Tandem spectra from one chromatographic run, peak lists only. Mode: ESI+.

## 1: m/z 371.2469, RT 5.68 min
Mz=145.0970 y=13
Mz=159.1130 y=16
Mz=199.1416 y=14
Mz=213.1579 y=17
Mz=227.1730 y=12
Mz=239.1724 y=12
Mz=245.1461 y=12
Mz=254.1958 y=20
Mz=355.2523 y=100
Mz=356.2572 y=14

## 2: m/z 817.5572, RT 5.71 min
Mz=245.1483 y=2
Mz=337.2435 y=4
Mz=355.2527 y=100
Mz=356.2562 y=29
Mz=357.2592 y=4
Mz=373.2628 y=57
Mz=374.2660 y=16

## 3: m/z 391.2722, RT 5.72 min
Mz=119.0826 y=14
Mz=135.1121 y=13
Mz=147.1125 y=21
Mz=159.1119 y=23
Mz=161.1290 y=14
Mz=199.1432 y=13
Mz=207.1332 y=13
Mz=213.1576 y=35
Mz=355.2522 y=100
Mz=356.2564 y=22

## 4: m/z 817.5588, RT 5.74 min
Mz=181.0763 y=15
Mz=197.0752 y=16
Mz=209.0774 y=13
Mz=237.1041 y=12
Mz=271.1071 y=12
Mz=341.1480 y=16
Mz=355.2521 y=100
Mz=356.2559 y=34
Mz=373.2617 y=43
Mz=374.2643 y=17

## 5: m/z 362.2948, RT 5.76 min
Mz=91.0519 y=50
Mz=117.0679 y=3
Mz=119.0822 y=80
Mz=120.0862 y=9
Mz=242.2043 y=13
Mz=243.2077 y=3
Mz=244.2242 y=2
Mz=270.2351 y=72
Mz=271.2380 y=10
Mz=362.2946 y=100

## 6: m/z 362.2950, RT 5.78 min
Mz=91.0520 y=68
Mz=92.0555 y=5
Mz=119.0813 y=10
Mz=123.0772 y=3
Mz=242.2072 y=3
Mz=270.2351 y=84
Mz=271.2387 y=15
Mz=362.2950 y=100

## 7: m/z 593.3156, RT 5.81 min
Mz=124.0722 y=6
Mz=180.0968 y=100
Mz=181.1001 y=11
Mz=303.1617 y=66
Mz=304.1643 y=12
Mz=343.1553 y=13
Mz=344.1629 y=9
Mz=345.1665 y=2
Mz=468.2351 y=11
Mz=469.2370 y=3

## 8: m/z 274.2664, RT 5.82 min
Mz=88.0733 y=14
Mz=95.0814 y=5
Mz=102.0889 y=5
Mz=109.0611 y=9
Mz=121.0971 y=7
Mz=123.0777 y=9
Mz=139.0028 y=6
Mz=145.0939 y=6
Mz=256.2582 y=21
Mz=274.2670 y=100

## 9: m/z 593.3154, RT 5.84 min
Mz=124.0722 y=7
Mz=180.0967 y=100
Mz=181.0999 y=12
Mz=303.1614 y=52
Mz=304.1645 y=11
Mz=343.1552 y=13
Mz=344.1618 y=9
Mz=468.2355 y=9
Mz=469.2390 y=2

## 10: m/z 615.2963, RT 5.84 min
Mz=146.0541 y=6
Mz=202.0776 y=44
Mz=203.0828 y=5
Mz=281.1552 y=4
Mz=313.1431 y=100
Mz=314.1463 y=18
Mz=325.1430 y=43
Mz=326.1469 y=7
Mz=490.2170 y=9
Mz=615.2961 y=30

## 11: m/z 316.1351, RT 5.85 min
Mz=120.0772 y=12
Mz=123.0776 y=24
Mz=124.0737 y=23
Mz=138.0874 y=19
Mz=159.1128 y=12
Mz=166.0823 y=15
Mz=180.0966 y=100
Mz=204.0260 y=33
Mz=222.0384 y=34
Mz=240.0480 y=32

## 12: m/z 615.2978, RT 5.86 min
Mz=123.0386 y=19
Mz=181.0791 y=14
Mz=202.0773 y=59
Mz=209.0698 y=11
Mz=313.1431 y=100
Mz=314.1486 y=22
Mz=325.1434 y=51
Mz=326.1445 y=13
Mz=490.2184 y=11
Mz=615.2955 y=40

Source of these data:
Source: Homo sapiens
MS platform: maXis
Method: C18 RP-UHPLC, positive ESI, Bruker maXis Impact HD
Material: feces (swab extract)
Extract: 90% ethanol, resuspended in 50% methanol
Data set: feeding study
